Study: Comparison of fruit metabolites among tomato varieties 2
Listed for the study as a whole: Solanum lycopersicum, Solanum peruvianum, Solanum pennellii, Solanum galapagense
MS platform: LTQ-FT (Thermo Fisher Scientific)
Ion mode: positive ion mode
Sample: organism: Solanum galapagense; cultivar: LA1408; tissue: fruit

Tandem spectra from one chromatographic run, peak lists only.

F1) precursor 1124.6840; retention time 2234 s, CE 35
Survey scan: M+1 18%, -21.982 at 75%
995.605:66  1065.555:359  1066.585:999  1067.565:47  1105.751:96  1106.662:236

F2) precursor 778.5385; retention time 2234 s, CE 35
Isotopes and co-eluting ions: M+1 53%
479.439:320  500.318:999  502.576:423  518.595:312  521.330:202  548.534:212  553.787:405  649.779:610  683.530:330  760.211:426

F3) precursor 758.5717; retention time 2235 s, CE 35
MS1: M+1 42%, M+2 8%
478.327:612  496.361:537  502.432:999  548.444:219  575.263:80  575.875:45  617.762:95

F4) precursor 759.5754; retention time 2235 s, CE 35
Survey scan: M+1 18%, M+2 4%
329.278:121  443.407:177  496.357:999  497.140:378  502.439:501  503.418:507  520.244:277  576.460:104  681.125:79  736.898:134

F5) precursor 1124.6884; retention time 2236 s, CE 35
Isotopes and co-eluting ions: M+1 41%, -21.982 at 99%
994.529:60  995.564:70  1065.541:636  1066.568:999  1105.575:155  1106.623:256

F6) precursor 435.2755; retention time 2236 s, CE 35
147.105:113  217.119:173  235.248:291  253.162:504  271.109:999  337.292:51  398.971:83  417.013:789

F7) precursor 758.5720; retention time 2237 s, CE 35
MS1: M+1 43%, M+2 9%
496.363:999  501.908:410  502.600:491  520.365:96  532.169:76  575.531:59  616.590:218  617.718:85  641.395:100  660.427:160

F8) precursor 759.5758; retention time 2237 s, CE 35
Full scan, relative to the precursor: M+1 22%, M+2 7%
281.333:102  478.476:230  496.476:745  497.336:294  502.369:999  503.675:189  521.486:407  576.128:123  597.587:132  668.772:163

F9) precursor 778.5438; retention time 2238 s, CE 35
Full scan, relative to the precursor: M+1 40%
455.182:839  479.006:500  491.186:252  500.483:558  518.332:855  553.667:999  554.355:296  662.467:253  696.911:303  760.427:228

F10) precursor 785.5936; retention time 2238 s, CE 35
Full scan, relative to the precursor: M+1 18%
309.222:639  472.372:999  473.295:719  502.397:966  503.307:611  504.392:535  507.616:368  521.517:730  759.678:431  776.055:356

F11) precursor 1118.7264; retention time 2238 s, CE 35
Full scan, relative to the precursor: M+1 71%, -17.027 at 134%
351.119:505  397.897:520  457.094:192  521.499:519  609.071:180  638.246:510  675.928:376  962.705:192  997.976:999  1060.769:273

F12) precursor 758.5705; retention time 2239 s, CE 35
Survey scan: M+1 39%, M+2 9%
478.432:463  496.408:926  500.956:69  502.479:999  503.534:91  575.752:453  595.060:117  606.279:80  622.620:88  686.223:273

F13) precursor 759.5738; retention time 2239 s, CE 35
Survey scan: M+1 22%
478.438:680  479.312:243  494.440:198  496.388:999  497.474:303  502.272:296  503.365:357  521.473:191  576.393:401  737.028:330

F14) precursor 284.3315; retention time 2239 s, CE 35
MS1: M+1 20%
85.089:999  85.990:105  239.039:125  240.068:181  247.803:99

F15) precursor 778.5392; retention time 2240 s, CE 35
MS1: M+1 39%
473.218:301  479.346:319  491.004:999  500.382:997  518.600:749  528.698:502  531.526:339  554.557:337  637.356:358  649.507:438

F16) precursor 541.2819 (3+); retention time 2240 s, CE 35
491.301:126  498.001:49  509.692:93  525.693:55  736.525:999

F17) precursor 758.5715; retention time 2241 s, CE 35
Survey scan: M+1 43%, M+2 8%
478.316:273  496.471:800  502.288:999  520.475:51  741.012:91

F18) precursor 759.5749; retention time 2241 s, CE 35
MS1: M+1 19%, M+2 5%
479.288:385  496.373:269  497.499:599  502.314:601  503.503:999  520.319:406  521.375:232  576.650:306  641.189:493  705.042:489

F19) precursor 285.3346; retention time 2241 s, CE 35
129.068:116  151.198:123  156.904:162  173.210:93  185.073:221  203.085:153  243.073:563  248.246:206  267.211:999  269.076:222

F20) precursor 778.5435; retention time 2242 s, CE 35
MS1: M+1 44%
455.242:813  478.331:390  500.447:999  502.327:829  504.217:312  517.876:596  521.686:472  553.723:429  604.835:470  759.844:546

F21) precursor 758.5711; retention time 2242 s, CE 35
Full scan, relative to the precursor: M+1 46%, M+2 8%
279.346:250  443.015:155  478.427:554  496.359:906  502.315:999  520.517:100  575.570:165  617.506:446  654.219:356  736.506:441

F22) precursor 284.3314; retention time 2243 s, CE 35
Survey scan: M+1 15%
94.066:166  213.965:102  248.195:86  253.143:479  266.229:999  268.208:189

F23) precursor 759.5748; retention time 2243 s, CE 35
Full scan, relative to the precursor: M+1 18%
470.057:188  478.562:322  479.480:361  496.297:422  497.250:283  502.468:999  503.482:289  576.444:286  580.816:228  728.397:159

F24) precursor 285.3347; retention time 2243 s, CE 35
125.109:195  171.211:297  187.061:188  195.071:274  197.160:350  211.079:184  225.007:163  243.249:152  257.024:220  267.206:999

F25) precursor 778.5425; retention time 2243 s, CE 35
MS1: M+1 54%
455.440:341  479.259:114  500.352:999  510.348:116  518.427:329  553.667:738  554.684:146  616.520:132  649.994:346  732.278:144

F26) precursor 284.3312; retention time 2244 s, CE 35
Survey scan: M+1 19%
87.074:859  93.115:324  151.874:543  239.120:999  242.217:339  242.847:679  246.055:468  267.096:350  268.302:440

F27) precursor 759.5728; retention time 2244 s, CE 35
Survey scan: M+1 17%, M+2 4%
275.296:110  478.063:548  496.286:999  497.784:200  501.954:162  503.394:689  575.514:181  576.826:123  673.832:258  741.328:131

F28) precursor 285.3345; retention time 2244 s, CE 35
85.074:615  97.013:138  146.970:97  155.110:156  173.139:129  221.077:97  227.059:172  241.281:91  242.009:125  267.256:999

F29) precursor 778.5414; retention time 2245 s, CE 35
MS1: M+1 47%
455.351:114  478.159:450  479.316:217  500.383:381  502.332:139  518.333:475  553.750:999  589.083:292  637.927:277  727.563:129

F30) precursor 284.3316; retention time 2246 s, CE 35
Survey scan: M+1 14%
85.077:999  154.101:79  179.046:222  242.118:62  246.193:58  248.141:514  249.045:55  253.206:263  266.187:105  268.268:179

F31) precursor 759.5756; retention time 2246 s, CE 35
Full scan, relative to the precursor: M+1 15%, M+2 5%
282.043:178  478.356:560  479.482:67  496.540:999  497.359:410  502.434:741  520.272:123  521.534:43  563.333:147  575.749:118

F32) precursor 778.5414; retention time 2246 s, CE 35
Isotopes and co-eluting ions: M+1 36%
455.225:321  478.477:252  500.384:999  502.597:331  559.365:698  574.305:286  614.593:245  615.457:333  629.962:400  649.938:367

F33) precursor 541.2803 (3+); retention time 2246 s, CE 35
491.396:122  509.694:85  525.670:48  679.963:50  736.488:999

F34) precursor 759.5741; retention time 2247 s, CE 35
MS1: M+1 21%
478.544:296  479.499:812  496.271:999  497.203:390  502.442:960  503.213:308  576.596:175  604.503:203  660.368:152  741.113:172

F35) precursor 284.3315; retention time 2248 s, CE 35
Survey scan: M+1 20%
85.058:949  86.091:876  177.202:380  203.908:494  222.933:470  225.049:814  239.090:757  242.308:573  246.006:999  248.020:952

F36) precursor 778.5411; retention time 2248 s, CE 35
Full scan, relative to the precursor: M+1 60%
455.211:296  500.352:999  518.155:497  553.311:907  554.322:192  615.626:205  649.927:539  655.249:205  719.245:296  760.247:199

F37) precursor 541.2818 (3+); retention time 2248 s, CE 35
491.359:132  509.673:84  525.621:64  680.004:46  736.570:999

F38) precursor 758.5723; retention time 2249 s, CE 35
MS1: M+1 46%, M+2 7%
478.255:765  496.170:145  502.570:999  503.388:122  508.317:244  520.377:271  573.627:362  575.482:577  714.256:179

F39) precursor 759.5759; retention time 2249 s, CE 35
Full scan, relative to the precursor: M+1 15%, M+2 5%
282.266:147  478.541:819  496.452:999  502.277:559  503.147:858  576.597:274  632.825:163  661.760:160  722.737:277  741.121:204

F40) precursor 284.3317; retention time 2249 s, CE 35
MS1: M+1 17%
124.999:376  197.133:539  222.979:851  234.202:314  242.149:883  246.122:705  248.282:999  249.261:413  266.172:465  268.072:314

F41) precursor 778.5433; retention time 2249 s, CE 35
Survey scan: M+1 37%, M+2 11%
442.251:227  455.353:799  478.388:449  500.437:999  518.419:769  553.951:458  616.650:474  641.257:195  747.450:181  760.313:394

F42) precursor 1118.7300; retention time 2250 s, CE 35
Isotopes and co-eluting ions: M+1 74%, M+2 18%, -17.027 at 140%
542.205:299  609.347:672  610.149:435  665.540:736  702.929:702  794.349:316  891.312:722  992.306:468  1042.481:999  1100.291:782

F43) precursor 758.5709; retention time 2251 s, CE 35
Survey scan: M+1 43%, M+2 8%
330.982:101  478.503:635  496.409:999  502.584:757  520.247:330  528.614:58  575.494:350  617.391:87  699.132:85  736.396:241

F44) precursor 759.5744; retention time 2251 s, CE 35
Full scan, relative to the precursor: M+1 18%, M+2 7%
397.322:184  457.395:154  479.420:449  496.710:535  502.542:999  503.406:688  520.349:220  533.202:204  590.234:227  715.234:131

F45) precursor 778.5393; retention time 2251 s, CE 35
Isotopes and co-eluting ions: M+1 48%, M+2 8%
350.207:266  472.162:189  479.443:150  500.318:652  502.438:177  518.481:197  553.827:999  640.799:278  649.922:463  677.721:165

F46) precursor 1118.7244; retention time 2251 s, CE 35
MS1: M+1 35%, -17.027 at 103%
316.070:750  319.113:746  502.322:569  610.475:577  617.205:462  679.126:758  869.351:388  1051.870:594  1087.238:999  1103.849:750

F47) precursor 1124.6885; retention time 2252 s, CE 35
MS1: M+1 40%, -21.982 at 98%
995.611:70  1038.644:42  1065.869:547  1066.664:999  1096.562:51  1105.792:107  1106.623:266

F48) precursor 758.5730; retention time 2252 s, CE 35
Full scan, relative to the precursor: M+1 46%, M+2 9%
478.486:331  494.177:253  496.477:966  502.237:999  502.850:57  520.387:227  573.805:326  575.427:355  631.435:182  740.821:73

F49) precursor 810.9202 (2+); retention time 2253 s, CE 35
665.987:133  680.025:520  722.584:144  736.591:999  737.395:113  787.817:79  788.517:109  1065.410:78  1164.487:172  1165.432:106

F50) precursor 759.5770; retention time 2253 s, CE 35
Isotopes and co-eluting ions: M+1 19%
478.394:806  479.328:459  496.387:827  497.180:853  502.411:936  503.304:999  520.434:390  574.629:281  617.242:223  738.144:310

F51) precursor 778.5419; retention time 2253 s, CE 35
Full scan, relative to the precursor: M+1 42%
455.373:308  478.401:210  500.467:310  502.481:171  518.350:151  553.899:999  560.077:92  624.693:125  637.887:114  650.103:352

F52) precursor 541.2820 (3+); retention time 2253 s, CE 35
491.331:200  497.768:58  509.679:165  525.369:70  680.037:74  736.246:999  736.906:690

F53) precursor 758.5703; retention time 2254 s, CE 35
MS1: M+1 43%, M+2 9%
478.557:784  496.231:539  502.422:999  519.965:94  575.536:155  682.384:49

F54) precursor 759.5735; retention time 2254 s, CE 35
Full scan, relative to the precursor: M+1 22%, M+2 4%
477.194:258  496.140:578  497.377:710  502.394:999  503.330:421  520.317:512  521.511:190  536.303:280  575.573:332  617.305:374

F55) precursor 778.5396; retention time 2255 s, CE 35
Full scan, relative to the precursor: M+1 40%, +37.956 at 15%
422.232:167  455.107:569  479.213:165  500.514:933  503.797:143  518.278:267  553.645:999  637.503:147  650.018:326  650.897:280

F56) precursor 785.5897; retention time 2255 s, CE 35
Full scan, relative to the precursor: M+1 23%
395.009:562  435.673:331  502.356:864  503.477:999  505.275:590  521.475:275  522.291:329  523.311:234  554.640:335  767.435:329

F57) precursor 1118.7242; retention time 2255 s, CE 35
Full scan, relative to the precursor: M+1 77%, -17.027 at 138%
353.020:549  486.274:362  496.193:380  577.323:573  760.637:164  787.297:999  851.786:494  928.612:456  1090.868:362

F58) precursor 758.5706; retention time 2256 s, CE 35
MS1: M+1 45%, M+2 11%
384.342:283  446.445:47  478.353:696  496.474:245  502.496:999  575.324:309  615.054:195  741.223:102

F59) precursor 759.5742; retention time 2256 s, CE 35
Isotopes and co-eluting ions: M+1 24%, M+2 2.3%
445.795:103  479.236:620  496.355:430  502.540:999  503.431:380  519.981:209  576.732:151  618.478:103  647.447:135  741.252:121

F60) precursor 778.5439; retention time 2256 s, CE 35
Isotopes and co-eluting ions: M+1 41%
444.478:142  455.128:148  462.491:185  500.314:839  503.410:173  518.285:268  522.058:136  536.446:115  553.659:999  576.491:120

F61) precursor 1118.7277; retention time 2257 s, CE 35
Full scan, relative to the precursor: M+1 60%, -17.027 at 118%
609.002:903  610.307:703  667.195:602  769.262:458  1086.323:659  1100.635:999

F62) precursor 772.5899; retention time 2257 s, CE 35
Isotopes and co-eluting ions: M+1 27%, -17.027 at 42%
492.354:101  502.301:185  510.469:104  548.442:72  553.615:148  589.659:73  631.374:999  644.900:89  667.892:76  754.339:131

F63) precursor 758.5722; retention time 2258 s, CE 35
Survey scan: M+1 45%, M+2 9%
435.348:60  478.304:520  496.376:999  502.367:789  522.355:56  596.495:53  615.888:161

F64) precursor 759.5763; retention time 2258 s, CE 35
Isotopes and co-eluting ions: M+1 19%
478.407:999  496.383:620  497.486:320  502.413:478  503.335:510  557.076:158  576.264:312  616.394:336  741.148:504  745.200:173

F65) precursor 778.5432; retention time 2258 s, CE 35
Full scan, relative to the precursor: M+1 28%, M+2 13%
455.352:518  478.295:234  479.150:356  500.297:535  518.193:415  547.493:148  553.817:999  649.362:204  690.682:350  746.418:163

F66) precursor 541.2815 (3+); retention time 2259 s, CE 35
491.390:175  509.732:121  525.737:58  680.040:50  736.500:999

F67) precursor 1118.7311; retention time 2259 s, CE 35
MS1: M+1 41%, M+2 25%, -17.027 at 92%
501.402:446  576.648:461  609.143:458  609.966:293  665.478:953  952.166:293  1055.430:231  1060.737:999  1075.518:642  1100.306:296

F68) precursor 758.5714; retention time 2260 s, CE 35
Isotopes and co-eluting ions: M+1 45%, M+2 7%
293.362:101  366.919:85  422.085:128  478.507:819  496.334:999  502.326:862  520.073:239  573.399:154  575.598:82  737.364:109

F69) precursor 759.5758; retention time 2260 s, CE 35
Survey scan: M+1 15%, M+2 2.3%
478.336:969  479.463:999  496.323:333  497.505:580  502.343:508  503.338:926  521.154:195  575.483:163  576.502:532  616.209:445

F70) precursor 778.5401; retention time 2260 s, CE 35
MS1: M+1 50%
455.266:299  479.575:319  500.381:999  502.381:328  518.422:641  553.597:261  649.575:215  650.246:693  651.140:233  719.182:273

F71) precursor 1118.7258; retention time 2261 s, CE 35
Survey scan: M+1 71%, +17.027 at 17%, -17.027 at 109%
524.423:411  609.367:650  610.079:631  647.949:98  820.648:869  832.461:999  875.537:98  956.364:232  1030.498:910  1074.214:268

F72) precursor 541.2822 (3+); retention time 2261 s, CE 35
491.356:190  497.803:44  509.703:144  525.569:107  736.292:999  736.899:634

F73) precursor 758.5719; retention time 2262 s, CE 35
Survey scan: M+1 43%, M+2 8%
453.188:142  478.455:999  495.959:659  496.564:315  502.197:789  513.367:452  631.691:296  652.568:167  740.194:377

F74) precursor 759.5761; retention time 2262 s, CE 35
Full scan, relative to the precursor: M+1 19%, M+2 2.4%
341.052:62  478.371:333  479.492:85  496.294:403  502.447:999  503.382:430  515.408:63  521.424:94  576.646:66  661.228:135

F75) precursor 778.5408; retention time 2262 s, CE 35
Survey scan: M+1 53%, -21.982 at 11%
441.285:278  455.225:441  478.329:456  500.452:999  518.267:558  553.874:258  567.479:406  649.766:397  651.268:243  728.407:354

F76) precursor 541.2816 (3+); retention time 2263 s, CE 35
491.375:112  509.701:93  525.653:58  736.503:999

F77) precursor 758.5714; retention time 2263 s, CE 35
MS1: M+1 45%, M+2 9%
419.359:224  476.296:144  478.344:155  496.324:717  502.508:999  520.228:250  575.289:233  596.467:308  617.870:62  660.321:121

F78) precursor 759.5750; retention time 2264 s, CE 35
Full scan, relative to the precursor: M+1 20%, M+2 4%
281.237:58  377.035:53  478.914:220  479.569:197  496.426:999  502.332:352  503.455:366  521.000:76  576.261:99  667.978:86

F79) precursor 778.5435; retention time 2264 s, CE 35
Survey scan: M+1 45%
455.290:537  478.425:209  500.247:892  502.492:700  518.246:431  554.132:285  595.251:187  649.713:999  720.945:210  752.739:201

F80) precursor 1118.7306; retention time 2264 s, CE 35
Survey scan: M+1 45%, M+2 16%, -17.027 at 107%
418.571:468  429.579:158  610.461:999  747.564:162

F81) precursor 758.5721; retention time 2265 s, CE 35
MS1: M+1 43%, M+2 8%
435.120:81  463.531:91  478.260:158  496.298:999  502.506:979  575.194:181

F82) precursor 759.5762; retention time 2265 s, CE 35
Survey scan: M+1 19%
478.741:182  479.441:161  496.344:999  497.394:489  502.476:724  503.408:357  533.079:189  553.716:449  576.273:284  741.573:248

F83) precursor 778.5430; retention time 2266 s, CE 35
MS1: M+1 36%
490.250:179  500.238:882  518.224:745  536.157:156  553.087:159  554.114:999  614.457:222  649.848:625  651.108:124  760.633:122

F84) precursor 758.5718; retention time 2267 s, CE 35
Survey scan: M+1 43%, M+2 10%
249.198:102  263.193:81  353.139:160  478.455:561  496.288:899  502.388:999  520.207:122  575.334:259  596.432:226  684.247:147

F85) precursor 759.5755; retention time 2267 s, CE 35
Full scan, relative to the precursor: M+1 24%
478.418:410  479.399:156  496.524:999  497.397:317  500.960:110  502.302:460  503.457:666  527.368:325  599.855:304  730.603:199

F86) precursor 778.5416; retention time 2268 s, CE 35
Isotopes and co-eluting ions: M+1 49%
441.218:159  472.790:153  500.499:850  518.470:690  521.964:466  553.623:266  595.305:442  649.816:999  714.182:166  735.300:154

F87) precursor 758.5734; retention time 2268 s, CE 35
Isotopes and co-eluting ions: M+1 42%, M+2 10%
277.214:100  478.315:211  494.572:147  496.444:416  502.330:999  659.529:41  709.600:89  740.523:183

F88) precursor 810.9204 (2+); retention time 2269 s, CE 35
665.982:133  680.034:451  722.605:125  736.657:999  788.107:191  793.216:80  1065.450:67  1164.524:170  1165.596:86  1221.509:81

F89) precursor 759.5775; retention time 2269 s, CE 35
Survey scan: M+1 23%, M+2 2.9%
441.239:355  478.694:736  497.694:283  503.352:619  515.495:214  533.477:135  547.285:367  575.855:401  700.613:779  741.868:999

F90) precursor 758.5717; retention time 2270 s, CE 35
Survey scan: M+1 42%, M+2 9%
478.309:742  496.244:602  502.320:999  520.489:95  575.687:227

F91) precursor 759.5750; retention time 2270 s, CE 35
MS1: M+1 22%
281.215:348  331.740:215  479.426:999  496.235:287  497.351:760  502.402:431  503.484:728  520.509:503  575.624:187  617.116:200

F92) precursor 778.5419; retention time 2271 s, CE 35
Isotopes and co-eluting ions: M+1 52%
455.277:183  473.394:79  478.453:307  500.381:999  518.281:381  521.679:91  554.059:193  675.035:75  759.893:114  760.555:122

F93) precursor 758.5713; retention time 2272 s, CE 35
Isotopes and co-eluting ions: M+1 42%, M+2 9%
286.320:138  381.374:242  478.417:713  483.885:270  502.538:999  546.464:136  558.579:437  573.494:326  575.267:230  616.449:256

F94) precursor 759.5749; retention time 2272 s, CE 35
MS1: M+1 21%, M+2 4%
335.188:132  478.249:501  479.486:185  496.391:665  497.395:172  502.447:999  503.409:611  504.467:150  533.541:125  575.383:241

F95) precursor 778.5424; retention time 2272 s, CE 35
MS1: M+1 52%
455.168:201  478.545:258  500.368:999  518.381:256  575.907:211  637.741:326  650.092:870  703.018:225  728.676:283  760.632:248

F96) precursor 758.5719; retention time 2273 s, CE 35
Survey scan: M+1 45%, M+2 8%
443.043:307  478.342:283  496.379:236  502.378:999  520.532:54  564.258:97  573.647:83  575.450:89  617.688:75

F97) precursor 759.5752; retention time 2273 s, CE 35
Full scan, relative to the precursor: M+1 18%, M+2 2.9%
478.397:786  479.500:161  496.185:851  497.458:553  502.406:999  503.419:375  520.047:120  533.544:120  573.114:152  575.209:249

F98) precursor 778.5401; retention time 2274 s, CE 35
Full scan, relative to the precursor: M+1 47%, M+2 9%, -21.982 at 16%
441.274:119  455.300:665  500.466:999  518.178:451  553.358:144  554.011:239  595.690:124  650.068:624  669.191:124  722.581:164

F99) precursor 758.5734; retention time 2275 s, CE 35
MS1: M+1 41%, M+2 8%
437.418:142  478.126:999  478.726:470  496.376:681  501.741:81  502.386:910  573.482:464  575.215:182  607.542:144  611.495:70

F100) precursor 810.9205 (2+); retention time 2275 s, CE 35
666.053:227  680.003:778  736.305:999  736.910:659  737.519:164  787.840:197  788.500:212  1065.457:160  1164.465:295  1165.468:168

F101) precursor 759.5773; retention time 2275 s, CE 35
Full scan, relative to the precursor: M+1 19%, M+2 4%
248.892:146  478.692:354  479.508:162  496.303:999  497.464:643  502.460:752  503.377:376  521.616:84  533.268:142  576.489:79

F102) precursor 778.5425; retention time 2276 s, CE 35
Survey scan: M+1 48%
455.217:416  478.180:304  479.303:186  500.348:999  518.254:250  548.430:159  554.158:414  649.723:276  746.300:225  760.309:196

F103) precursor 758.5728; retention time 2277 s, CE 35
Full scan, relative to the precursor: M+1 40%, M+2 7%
478.651:243  496.494:412  502.316:999  520.428:58  575.681:158  577.931:86  617.683:141  677.417:162

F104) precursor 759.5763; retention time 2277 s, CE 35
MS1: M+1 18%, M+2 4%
342.009:69  478.416:999  479.543:114  496.372:612  497.432:84  502.354:207  503.494:336  520.053:420  618.563:111  741.300:195

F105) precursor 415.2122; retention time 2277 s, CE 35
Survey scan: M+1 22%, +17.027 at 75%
117.034:64  119.131:999  133.168:252  151.117:90  246.908:96  277.157:228  279.210:93  295.128:384  396.239:159  406.929:95

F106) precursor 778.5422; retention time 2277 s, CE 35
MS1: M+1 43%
455.324:470  500.433:898  503.531:541  518.333:447  553.384:999  554.522:599  649.976:993  721.710:184  746.524:246  760.480:332

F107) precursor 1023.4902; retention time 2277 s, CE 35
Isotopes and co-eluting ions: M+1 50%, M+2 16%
413.182:487  737.278:488  870.758:999

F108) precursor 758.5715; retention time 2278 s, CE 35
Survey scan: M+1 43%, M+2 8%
478.301:446  496.420:603  502.291:999  503.975:92  520.092:244  573.276:68  575.326:212  596.525:62  646.567:97  741.231:215

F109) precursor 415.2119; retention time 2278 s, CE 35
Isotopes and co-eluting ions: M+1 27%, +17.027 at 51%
119.111:999  127.110:102  133.120:229  247.100:77  259.113:47  277.087:144  279.136:64  295.146:303  396.122:54  397.274:64

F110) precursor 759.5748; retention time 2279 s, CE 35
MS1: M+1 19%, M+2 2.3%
461.142:180  476.484:203  478.549:192  496.403:322  497.419:433  502.378:999  503.240:316  519.906:86  520.623:62  740.953:167

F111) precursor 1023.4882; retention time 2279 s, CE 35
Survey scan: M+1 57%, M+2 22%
798.634:174  843.420:123  850.586:82  891.020:999  923.497:247

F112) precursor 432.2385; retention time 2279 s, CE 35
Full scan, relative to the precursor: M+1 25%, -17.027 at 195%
408.703:42  415.121:999  422.454:60

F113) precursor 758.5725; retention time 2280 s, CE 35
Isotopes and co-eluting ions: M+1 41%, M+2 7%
313.319:106  341.274:54  343.218:56  443.162:171  478.284:705  496.374:999  502.456:858  520.592:162  575.715:60  695.462:90

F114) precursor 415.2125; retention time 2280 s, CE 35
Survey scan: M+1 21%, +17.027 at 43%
117.146:48  119.071:999  127.120:50  133.063:191  247.186:60  259.132:59  277.020:191  279.170:81  295.132:289  397.282:53

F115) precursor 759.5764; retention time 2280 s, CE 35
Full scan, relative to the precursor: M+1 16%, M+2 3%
429.870:64  478.231:617  479.352:95  496.476:999  497.358:64  502.395:427  503.272:173  521.146:64  607.959:48  741.878:79

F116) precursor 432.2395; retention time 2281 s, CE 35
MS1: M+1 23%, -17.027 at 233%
266.902:48  297.125:88  297.750:62  387.086:47  391.470:57  407.269:43  415.149:999

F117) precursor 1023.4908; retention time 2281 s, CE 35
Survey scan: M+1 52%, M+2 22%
530.604:521  699.649:426  743.326:599  891.179:999  892.307:388  1005.113:975

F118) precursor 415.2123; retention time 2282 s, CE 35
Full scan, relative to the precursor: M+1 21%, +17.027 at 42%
117.098:153  127.149:251  133.073:706  151.146:228  247.128:198  277.122:618  279.074:287  295.086:999  396.275:130  397.221:212
